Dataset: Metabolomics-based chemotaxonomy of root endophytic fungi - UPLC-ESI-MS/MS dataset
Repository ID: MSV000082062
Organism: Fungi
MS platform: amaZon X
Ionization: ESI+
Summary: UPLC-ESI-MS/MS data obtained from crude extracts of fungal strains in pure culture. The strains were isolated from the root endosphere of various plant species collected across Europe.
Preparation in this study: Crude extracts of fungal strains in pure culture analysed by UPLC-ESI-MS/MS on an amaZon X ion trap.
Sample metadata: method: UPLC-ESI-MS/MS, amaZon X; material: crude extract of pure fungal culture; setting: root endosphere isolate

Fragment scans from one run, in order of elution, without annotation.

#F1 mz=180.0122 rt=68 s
++++, 50-100%: 159.880 | ++, 5-20%: 119.081; 120.079; 150.063; 153.028; 160.144; 162.022; 177.928 | +, 0-5%: 154.895

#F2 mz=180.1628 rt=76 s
++++, 50-100%: 159.852 | +++, 20-50%: 120.009; 152.980; 162.047 | ++, 5-20%: 118.053; 123.021; 134.053; 134.960; 150.000; 153.928

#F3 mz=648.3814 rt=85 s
++++, 50-100%: 391.921 | +++, 20-50%: 334.961; 392.965 | ++, 5-20%: 333.910; 361.965; 362.965; 364.927; 520.004; 571.816; 630.022

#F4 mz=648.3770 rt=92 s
++++, 50-100%: 391.936 | +++, 20-50%: 334.967; 392.954 | ++, 5-20%: 320.064; 333.995; 361.920; 364.946; 441.160; 587.078; 630.969

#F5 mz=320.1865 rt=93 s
++++, 50-100%: 290.106 | ++, 5-20%: 161.984; 189.991; 289.114; 291.079; 301.058; 302.015 | +, 0-5%: 160.944; 192.017; 303.069

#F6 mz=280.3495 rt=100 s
++++, 50-100%: 180.022 | ++, 5-20%: 153.035; 181.047; 182.046 | +, 0-5%: 148.051; 150.015; 230.085; 252.052

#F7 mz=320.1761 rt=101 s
++++, 50-100%: 290.086 | +++, 20-50%: 301.066 | ++, 5-20%: 161.969; 189.994; 242.066; 258.980; 283.045; 288.023; 291.054; 302.111

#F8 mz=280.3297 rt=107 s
++++, 50-100%: 180.016 | ++, 5-20%: 153.051; 182.036 | +, 0-5%: 147.977; 181.010; 249.104

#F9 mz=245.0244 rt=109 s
++++, 50-100%: 120.018; 217.127 | +++, 20-50%: 201.147 | ++, 5-20%: 115.991; 120.113; 183.060; 186.062; 225.834; 226.151; 227.064

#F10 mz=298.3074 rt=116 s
++++, 50-100%: 180.038; 280.063 | ++, 5-20%: 136.041; 279.252 | +, 0-5%: 182.040; 281.066

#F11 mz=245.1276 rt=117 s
++++, 50-100%: 120.023; 183.082; 200.149; 217.124 | +++, 20-50%: 120.944; 128.051; 175.106; 197.085; 211.954; 226.090

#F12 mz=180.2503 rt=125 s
++++, 50-100%: 147.997; 152.979 | +++, 20-50%: 120.078; 122.959; 158.913; 160.023; 160.877 | ++, 5-20%: 153.135

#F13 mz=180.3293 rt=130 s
++++, 50-100%: 153.050 | +++, 20-50%: 119.930; 150.032; 160.865; 163.022 | ++, 5-20%: 122.900; 153.896; 160.106; 160.980; 163.803

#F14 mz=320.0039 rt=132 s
++++, 50-100%: 290.124 | +++, 20-50%: 161.965; 301.148 | ++, 5-20%: 190.008; 272.079; 283.004; 291.002; 300.171; 302.201 | +, 0-5%: 217.996

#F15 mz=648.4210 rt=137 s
++++, 50-100%: 391.963 | +++, 20-50%: 392.925 | ++, 5-20%: 280.911; 307.959; 311.954; 321.033; 333.954; 334.970; 361.914; 364.986

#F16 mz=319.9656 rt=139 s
++++, 50-100%: 290.086 | +++, 20-50%: 161.987; 301.107 | ++, 5-20%: 171.061; 189.995; 190.952; 192.006; 287.061; 297.761; 300.089

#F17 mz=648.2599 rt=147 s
++++, 50-100%: 391.935 | +++, 20-50%: 334.958; 364.933; 392.941 | ++, 5-20%: 311.942; 321.933; 361.962; 362.888; 441.036; 630.949

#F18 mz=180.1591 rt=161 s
++++, 50-100%: 160.032 | +++, 20-50%: 153.030 | ++, 5-20%: 120.091; 132.086; 137.053; 160.931 | +, 0-5%: 134.053; 150.086; 159.046; 162.022

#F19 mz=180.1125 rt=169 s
++++, 50-100%: 160.026 | ++, 5-20%: 150.071; 153.011; 160.931; 161.959; 178.022 | +, 0-5%: 106.960; 120.119; 122.990

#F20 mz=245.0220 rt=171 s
++++, 50-100%: 120.060; 217.100 | +++, 20-50%: 197.082; 224.914; 228.105 | ++, 5-20%: 135.012; 151.031; 201.043; 201.915; 226.076

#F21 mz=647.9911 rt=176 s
++++, 50-100%: 391.937 | ++, 5-20%: 310.936; 321.889; 334.003; 334.928; 350.014; 361.913; 364.955; 392.870; 630.102

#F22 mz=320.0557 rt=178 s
++++, 50-100%: 290.068 | +++, 20-50%: 161.933 | ++, 5-20%: 190.037; 192.016; 272.084; 288.088; 289.780; 291.133; 300.161; 301.131

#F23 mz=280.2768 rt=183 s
++++, 50-100%: 180.038 | ++, 5-20%: 153.042; 182.036 | +, 0-5%: 147.968; 150.015; 154.029; 230.058; 252.074

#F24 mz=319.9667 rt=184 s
++++, 50-100%: 290.082 | +++, 20-50%: 162.014 | ++, 5-20%: 190.015; 191.933; 272.073; 277.021; 299.963; 300.179; 301.041; 303.053

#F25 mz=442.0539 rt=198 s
++++, 50-100%: 423.996 | +++, 20-50%: 424.973 | ++, 5-20%: 405.971 | +, 0-5%: 406.965; 422.068; 425.956

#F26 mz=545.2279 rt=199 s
++++, 50-100%: 416.963 | +++, 20-50%: 417.974 | ++, 5-20%: 385.951; 386.950; 387.965; 390.048 | +, 0-5%: 416.025; 418.971; 496.005; 513.985

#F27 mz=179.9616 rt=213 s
++++, 50-100%: 160.051 | +++, 20-50%: 147.961; 153.057; 158.978 | ++, 5-20%: 120.021; 132.084; 149.834; 155.087; 157.990; 160.912

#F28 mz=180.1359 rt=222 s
++++, 50-100%: 159.997 | ++, 5-20%: 123.112; 153.060; 155.956; 160.905; 162.959; 177.936 | +, 0-5%: 119.147; 119.996; 161.021

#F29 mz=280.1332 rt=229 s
++++, 50-100%: 180.020 | ++, 5-20%: 153.054; 182.061; 249.119 | +, 0-5%: 120.018; 148.007; 250.951; 252.090; 255.981; 261.026

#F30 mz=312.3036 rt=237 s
++++, 50-100%: 145.044; 177.007; 188.020 | ++, 5-20%: 117.108; 146.025; 178.028; 189.040 | +, 0-5%: 175.063

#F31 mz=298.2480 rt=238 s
++++, 50-100%: 180.018; 280.091 | ++, 5-20%: 182.060; 279.174 | +, 0-5%: 136.982; 152.943; 161.012

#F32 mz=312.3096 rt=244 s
++++, 50-100%: 145.025; 177.009; 188.001 | ++, 5-20%: 178.060; 293.110 | +, 0-5%: 117.088; 146.081; 176.084; 205.987; 295.051

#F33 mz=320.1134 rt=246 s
++++, 50-100%: 290.099 | +++, 20-50%: 161.988; 301.140 | ++, 5-20%: 190.002; 199.112; 246.092; 272.088; 283.053; 300.009; 301.968

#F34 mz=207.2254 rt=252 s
++++, 50-100%: 163.116; 205.057 | +++, 20-50%: 121.135; 148.999; 160.983; 176.993; 181.022; 187.079; 188.906; 194.990

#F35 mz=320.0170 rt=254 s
++++, 50-100%: 290.070 | +++, 20-50%: 162.015 | ++, 5-20%: 190.000; 258.935; 273.947; 291.035; 299.997; 301.087; 302.127; 303.070

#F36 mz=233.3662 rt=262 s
++++, 50-100%: 190.990 | +++, 20-50%: 187.071; 205.055; 214.997 | ++, 5-20%: 161.099; 175.070; 190.019; 213.062; 213.949; 215.162

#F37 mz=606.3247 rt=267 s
++++, 50-100%: 518.006; 561.984 | +++, 20-50%: 519.004 | ++, 5-20%: 490.007; 520.122; 534.036; 562.983; 588.937 | +, 0-5%: 491.036; 589.101

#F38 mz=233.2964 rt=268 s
++++, 50-100%: 205.015 | ++, 5-20%: 137.897; 163.053; 175.959; 190.022; 191.084; 215.114; 223.897 | +, 0-5%: 159.021; 186.959

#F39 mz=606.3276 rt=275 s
++++, 50-100%: 518.040; 562.017 | +++, 20-50%: 519.074; 562.979 | ++, 5-20%: 490.031; 533.962; 563.975; 587.080; 587.986; 588.951

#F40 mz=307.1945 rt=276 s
++++, 50-100%: 219.024; 261.006 | +++, 20-50%: 217.065; 245.021; 279.041; 289.002 | ++, 5-20%: 191.036; 243.086; 263.074; 287.081

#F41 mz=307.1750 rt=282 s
++++, 50-100%: 219.022; 261.064; 287.072; 288.060; 289.060 | +++, 20-50%: 191.045; 217.025; 243.132; 246.962; 269.049

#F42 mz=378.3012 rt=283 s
++++, 50-100%: 334.071 | +++, 20-50%: 335.042; 359.122 | ++, 5-20%: 171.928; 215.066; 237.034; 277.996; 322.074; 360.035; 361.125

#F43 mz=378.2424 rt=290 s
++++, 50-100%: 359.113 | +++, 20-50%: 360.054; 361.130; 372.075 | ++, 5-20%: 197.029; 295.107; 318.045; 346.807; 358.060; 375.971

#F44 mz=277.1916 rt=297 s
++++, 50-100%: 233.006 | +++, 20-50%: 259.007 | ++, 5-20%: 207.072; 213.990; 215.043; 231.205; 234.006; 234.974; 257.993; 274.056

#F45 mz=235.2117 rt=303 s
++++, 50-100%: 191.021 | ++, 5-20%: 177.093; 217.048 | +, 0-5%: 189.072

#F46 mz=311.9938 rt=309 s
++++, 50-100%: 286.991 | +++, 20-50%: 145.052; 163.022; 163.996; 165.050; 176.982; 212.915; 287.994; 292.122; 293.120

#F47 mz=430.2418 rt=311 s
++++, 50-100%: 160.050; 271.015 | ++, 5-20%: 142.050; 271.992; 310.115; 384.137; 385.013; 411.105; 412.100; 412.966

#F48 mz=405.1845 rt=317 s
++++, 50-100%: 387.166 | +++, 20-50%: 388.193 | ++, 5-20%: 245.063; 247.171; 263.071; 385.132; 389.132 | +, 0-5%: 329.269; 386.001

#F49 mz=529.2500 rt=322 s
++++, 50-100%: 322.977 | +++, 20-50%: 323.965; 511.041 | ++, 5-20%: 219.054; 294.965; 310.967; 469.998; 485.041 | +, 0-5%: 486.021; 512.036

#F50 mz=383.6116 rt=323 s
++++, 50-100%: 347.174; 365.170 | +++, 20-50%: 329.176; 348.149 | ++, 5-20%: 311.186; 330.183; 364.114; 366.171; 367.125 | +, 0-5%: 259.091

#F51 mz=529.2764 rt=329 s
++++, 50-100%: 322.979 | +++, 20-50%: 310.952; 323.984; 485.046; 510.971 | ++, 5-20%: 219.000; 294.953; 470.081; 486.090; 512.118

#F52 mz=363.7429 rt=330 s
++++, 50-100%: 345.162 | +++, 20-50%: 173.077; 175.127; 191.033; 281.099; 309.101; 327.127; 346.173 | ++, 5-20%: 145.084; 347.217

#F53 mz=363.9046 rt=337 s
++++, 50-100%: 345.179 | +++, 20-50%: 187.179; 191.066; 193.058; 277.115; 309.164; 327.176; 329.167; 347.169 | ++, 5-20%: 328.170

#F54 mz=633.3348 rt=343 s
++++, 50-100%: 574.121; 615.158 | +++, 20-50%: 476.224; 575.104; 597.182; 614.150; 616.115 | ++, 5-20%: 419.044; 556.108; 617.173

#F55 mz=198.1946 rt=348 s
++++, 50-100%: 153.068; 181.104 | +++, 20-50%: 139.015; 180.055 | ++, 5-20%: 111.084; 125.086; 168.987; 171.104 | +, 0-5%: 107.022; 141.959

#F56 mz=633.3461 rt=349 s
++++, 50-100%: 613.168; 615.142; 616.144 | +++, 20-50%: 419.111; 437.139; 574.152; 597.142; 614.157 | ++, 5-20%: 360.038; 401.128

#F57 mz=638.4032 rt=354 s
++++, 50-100%: 620.019 | +++, 20-50%: 602.002; 620.995 | ++, 5-20%: 504.061; 523.108; 540.023; 540.968; 558.009; 559.014; 603.014

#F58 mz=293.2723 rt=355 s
++++, 50-100%: 257.036; 275.034 | ++, 5-20%: 239.037; 258.042; 276.077 | +, 0-5%: 213.051; 247.085

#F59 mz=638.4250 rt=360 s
++++, 50-100%: 620.041 | +++, 20-50%: 558.048; 602.015; 621.028 | ++, 5-20%: 478.071; 522.063; 540.037; 559.043; 603.006; 621.987

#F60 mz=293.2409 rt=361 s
++++, 50-100%: 257.067; 275.046 | ++, 5-20%: 229.072; 231.094; 239.019; 247.067; 258.038; 276.029 | +, 0-5%: 203.122

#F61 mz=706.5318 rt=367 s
++++, 50-100%: 560.351 | +++, 20-50%: 398.318; 561.369 | ++, 5-20%: 399.349; 562.317; 687.149 | +, 0-5%: 380.391; 529.965; 688.049

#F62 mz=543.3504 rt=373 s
++++, 50-100%: 324.993 | +++, 20-50%: 325.982 | ++, 5-20%: 278.996; 499.060; 515.041; 525.016 | +, 0-5%: 326.971; 497.049

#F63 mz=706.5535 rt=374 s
++++, 50-100%: 560.332 | +++, 20-50%: 398.308; 561.419 | ++, 5-20%: 380.341; 543.084; 687.072 | +, 0-5%: 326.084; 399.295; 514.928; 562.458

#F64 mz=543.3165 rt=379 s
++++, 50-100%: 324.967 | +++, 20-50%: 325.970 | ++, 5-20%: 497.006; 499.048; 525.022 | +, 0-5%: 278.993; 326.979; 514.998

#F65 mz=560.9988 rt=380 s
++++, 50-100%: 324.992; 515.040; 543.019 | +++, 20-50%: 453.065; 497.042; 499.076; 544.045 | ++, 5-20%: 325.995; 471.140; 516.038

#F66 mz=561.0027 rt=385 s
++++, 50-100%: 325.009; 497.076; 515.027; 543.028 | +++, 20-50%: 313.008; 471.114; 499.063; 523.019; 541.028; 544.022

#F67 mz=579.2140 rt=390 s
++++, 50-100%: 533.011 | +++, 20-50%: 534.023 | ++, 5-20%: 471.076; 472.060; 473.076; 487.060; 515.017; 534.998; 560.974 | +, 0-5%: 562.018

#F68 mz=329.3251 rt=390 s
++++, 50-100%: 311.151 | +++, 20-50%: 293.146 | ++, 5-20%: 147.101; 187.062; 189.148; 221.074; 233.113; 273.071; 283.159; 312.146

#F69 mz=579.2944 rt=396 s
++++, 50-100%: 533.025 | +++, 20-50%: 533.997; 560.976 | ++, 5-20%: 471.106; 473.025; 515.046; 517.049; 539.004; 543.001; 562.009

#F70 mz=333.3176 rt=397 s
++++, 50-100%: 288.993; 305.034 | +++, 20-50%: 306.015 | ++, 5-20%: 263.010; 290.022; 304.042; 306.992; 315.014 | +, 0-5%: 287.008; 291.001

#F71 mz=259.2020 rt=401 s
++++, 50-100%: 189.115; 191.116; 240.934 | +++, 20-50%: 171.085; 190.928; 216.905 | ++, 5-20%: 172.928; 185.022; 241.065; 242.022

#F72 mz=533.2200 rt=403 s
++++, 50-100%: 284.997; 453.065; 497.050; 515.043 | +++, 20-50%: 471.054; 489.096; 498.055; 516.039 | ++, 5-20%: 472.083; 487.062

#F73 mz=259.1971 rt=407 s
++++, 50-100%: 240.958 | +++, 20-50%: 136.990; 145.022; 159.053; 171.176; 213.210; 217.007; 223.084; 231.094 | ++, 5-20%: 180.990

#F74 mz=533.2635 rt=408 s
++++, 50-100%: 471.066; 497.028; 515.025 | +++, 20-50%: 285.030; 453.082; 489.052; 498.075; 516.002 | ++, 5-20%: 454.076; 487.069

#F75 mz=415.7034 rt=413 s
++++, 50-100%: 302.107; 312.157 | ++, 5-20%: 199.104; 238.148; 303.073; 313.152; 330.136; 358.191 | +, 0-5%: 171.134; 217.083

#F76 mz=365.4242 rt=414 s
++++, 50-100%: 329.203 | +++, 20-50%: 330.168; 347.140 | ++, 5-20%: 311.225 | +, 0-5%: 291.133; 312.189; 348.156

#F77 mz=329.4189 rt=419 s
++++, 50-100%: 311.156 | +++, 20-50%: 293.143 | ++, 5-20%: 145.085; 187.122; 189.108; 247.120; 255.080; 273.107; 294.129; 312.151

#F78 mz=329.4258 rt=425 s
++++, 50-100%: 311.177 | +++, 20-50%: 293.162 | ++, 5-20%: 145.095; 147.121; 187.112; 201.122; 247.101; 255.089; 273.124; 312.134

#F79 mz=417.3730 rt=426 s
++++, 50-100%: 304.102 | ++, 5-20%: 134.090; 219.057; 305.114 | +, 0-5%: 238.169; 256.077

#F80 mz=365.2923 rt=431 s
++++, 50-100%: 329.193; 347.174 | +++, 20-50%: 330.173 | ++, 5-20%: 177.163; 221.083; 293.208; 309.162; 311.194; 345.162; 348.160

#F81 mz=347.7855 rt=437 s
++++, 50-100%: 329.176 | +++, 20-50%: 330.176 | ++, 5-20%: 221.112; 293.165; 311.157; 312.096; 331.165 | +, 0-5%: 187.150; 189.136; 251.149

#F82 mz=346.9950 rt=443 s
++++, 50-100%: 287.125; 327.171; 329.151 | +++, 20-50%: 309.135; 328.179 | ++, 5-20%: 187.120; 288.137; 291.098; 299.194; 311.136

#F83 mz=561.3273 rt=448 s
++++, 50-100%: 515.066; 525.009; 543.013 | +++, 20-50%: 340.986; 497.059; 501.055; 516.033; 526.015; 544.040 | ++, 5-20%: 499.057

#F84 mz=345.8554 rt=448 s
++++, 50-100%: 287.119; 327.146; 329.176 | +++, 20-50%: 309.178; 311.160 | ++, 5-20%: 145.109; 187.127; 205.097; 299.124; 328.227

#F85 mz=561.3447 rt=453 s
++++, 50-100%: 515.037; 525.026; 543.025 | +++, 20-50%: 340.999; 497.047; 499.076; 501.032; 516.026; 526.023; 543.976

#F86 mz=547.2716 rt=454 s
++++, 50-100%: 275.013 | +++, 20-50%: 273.034 | ++, 5-20%: 217.043; 275.989; 461.057; 469.017; 498.005; 529.021 | +, 0-5%: 257.038; 274.011

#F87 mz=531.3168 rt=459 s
++++, 50-100%: 259.021 | +++, 20-50%: 272.991 | ++, 5-20%: 217.026; 260.051; 274.035; 445.062; 467.005; 485.057; 487.076; 513.036

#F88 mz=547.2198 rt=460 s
++++, 50-100%: 274.996; 528.974 | +++, 20-50%: 271.006; 273.041; 467.042; 469.031; 501.005; 511.012; 518.027; 527.949

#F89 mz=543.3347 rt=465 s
++++, 50-100%: 245.007; 298.985 | +++, 20-50%: 203.003; 245.980; 297.007; 515.044; 524.978 | ++, 5-20%: 174.987; 497.019; 516.045

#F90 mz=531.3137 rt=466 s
++++, 50-100%: 259.036 | +++, 20-50%: 272.963; 513.024 | ++, 5-20%: 217.047; 260.045; 314.971; 445.049; 467.057; 485.015; 487.106

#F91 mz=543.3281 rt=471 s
++++, 50-100%: 244.963; 299.012; 515.040; 525.026 | +++, 20-50%: 203.010; 296.995; 526.023 | ++, 5-20%: 175.005; 246.011; 300.028

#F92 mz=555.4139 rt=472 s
++++, 50-100%: 527.044 | +++, 20-50%: 528.016 | ++, 5-20%: 437.057; 441.080; 451.058; 469.080; 483.102; 511.056; 513.026; 529.063

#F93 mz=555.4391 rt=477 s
++++, 50-100%: 527.031 | +++, 20-50%: 527.990 | ++, 5-20%: 437.021; 441.016; 451.036; 469.051; 483.022; 511.027; 512.063; 529.024

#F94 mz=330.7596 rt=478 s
++++, 50-100%: 313.148 | +++, 20-50%: 295.156; 311.146 | ++, 5-20%: 187.081; 189.142; 191.124; 293.154; 296.182; 314.150 | +, 0-5%: 312.131

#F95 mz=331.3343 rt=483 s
++++, 50-100%: 313.158 | +++, 20-50%: 295.182; 314.166 | ++, 5-20%: 189.151; 191.137; 277.158; 296.199 | +, 0-5%: 221.101

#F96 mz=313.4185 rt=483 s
++++, 50-100%: 295.172 | +++, 20-50%: 189.115; 253.144; 267.171; 271.108; 296.213 | ++, 5-20%: 239.156; 255.194; 270.087; 277.166

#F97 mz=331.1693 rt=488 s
++++, 50-100%: 311.191; 313.169 | +++, 20-50%: 189.133; 293.147; 295.185; 314.163 | ++, 5-20%: 147.133; 187.117; 247.124; 312.188

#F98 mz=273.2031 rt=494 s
++++, 50-100%: 197.042; 209.151; 213.006; 214.051; 241.092; 254.904 | +++, 20-50%: 199.022; 205.990; 229.928; 258.032

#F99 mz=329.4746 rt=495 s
++++, 50-100%: 293.144; 311.153 | +++, 20-50%: 187.133; 312.174 | ++, 5-20%: 147.110; 189.171; 221.064; 247.069; 255.113; 273.121

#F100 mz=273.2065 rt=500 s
++++, 50-100%: 255.054 | +++, 20-50%: 199.004; 227.058; 237.129 | ++, 5-20%: 197.005; 209.087; 213.986; 229.106; 240.980; 258.932

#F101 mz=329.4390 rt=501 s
++++, 50-100%: 293.164; 311.183 | +++, 20-50%: 187.137; 312.170 | ++, 5-20%: 145.117; 147.115; 189.141; 251.118; 273.133; 294.186

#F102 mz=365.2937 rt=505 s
++++, 50-100%: 197.094; 329.187; 345.190; 347.193 | +++, 20-50%: 215.055; 223.096; 309.162; 311.185; 327.191 | ++, 5-20%: 241.095

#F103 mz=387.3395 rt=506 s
++++, 50-100%: 245.110; 341.157 | +++, 20-50%: 237.018; 342.161 | ++, 5-20%: 162.981; 246.133; 274.986; 300.961; 367.177; 369.147

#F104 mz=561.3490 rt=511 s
++++, 50-100%: 543.036 | +++, 20-50%: 481.056; 497.026; 499.053; 525.006; 544.017 | ++, 5-20%: 273.000; 498.046; 500.042; 515.037

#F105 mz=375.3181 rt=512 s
++++, 50-100%: 357.146 | +++, 20-50%: 339.163 | ++, 5-20%: 159.184; 239.099; 311.232; 321.161; 329.197; 340.095; 356.142; 358.180

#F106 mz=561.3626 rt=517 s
++++, 50-100%: 497.080; 499.057; 543.029 | +++, 20-50%: 481.048; 515.008; 525.027; 544.009 | ++, 5-20%: 272.976; 482.033; 498.066

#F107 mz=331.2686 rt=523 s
++++, 50-100%: 295.165; 313.169 | +++, 20-50%: 314.190 | ++, 5-20%: 189.116; 191.153; 221.079; 223.096; 296.183; 311.198 | +, 0-5%: 187.131

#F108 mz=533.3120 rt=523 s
++++, 50-100%: 515.042 | +++, 20-50%: 515.994 | ++, 5-20%: 453.051; 469.059; 489.087; 497.042; 498.050; 517.063 | +, 0-5%: 470.079; 471.138

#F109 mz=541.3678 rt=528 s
++++, 50-100%: 499.011; 513.026 | +++, 20-50%: 485.043; 500.014; 514.017 | ++, 5-20%: 486.056; 498.045; 501.014; 514.995; 525.978

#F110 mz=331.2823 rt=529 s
++++, 50-100%: 311.173; 313.214 | +++, 20-50%: 293.139; 295.171 | ++, 5-20%: 187.135; 189.163; 203.105; 273.150; 312.168; 314.174

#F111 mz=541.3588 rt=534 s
++++, 50-100%: 499.028; 513.031 | +++, 20-50%: 485.048; 500.004; 514.036 | ++, 5-20%: 486.044; 498.078; 501.017; 515.018; 525.952

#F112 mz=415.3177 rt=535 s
++++, 50-100%: 119.081 | +++, 20-50%: 295.101; 397.115 | ++, 5-20%: 120.058; 127.043; 133.042; 246.976; 259.042; 277.052; 279.102

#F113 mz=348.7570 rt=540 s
++++, 50-100%: 313.205; 331.188 | +++, 20-50%: 295.192 | ++, 5-20%: 189.141; 191.171; 221.085; 303.198; 314.236; 329.196 | +, 0-5%: 330.168

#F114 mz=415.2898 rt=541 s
++++, 50-100%: 119.064; 397.189 | +++, 20-50%: 133.043; 295.051 | ++, 5-20%: 270.960; 276.962; 327.198; 379.260; 395.341; 398.115

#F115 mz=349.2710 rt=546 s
++++, 50-100%: 331.186 | ++, 5-20%: 295.178; 313.188; 329.188; 332.195 | +, 0-5%: 314.151

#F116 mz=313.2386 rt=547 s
++++, 50-100%: 267.194; 295.153 | +++, 20-50%: 225.090; 253.165; 268.268; 277.135; 293.154; 294.227 | ++, 5-20%: 187.082; 270.063

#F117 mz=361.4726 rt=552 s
++++, 50-100%: 311.185; 325.196; 329.182; 343.165 | +++, 20-50%: 293.187; 312.174 | ++, 5-20%: 189.186; 283.208; 301.174; 326.204

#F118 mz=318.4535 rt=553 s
++++, 50-100%: 282.292; 300.236 | ++, 5-20%: 265.270; 270.286; 301.220
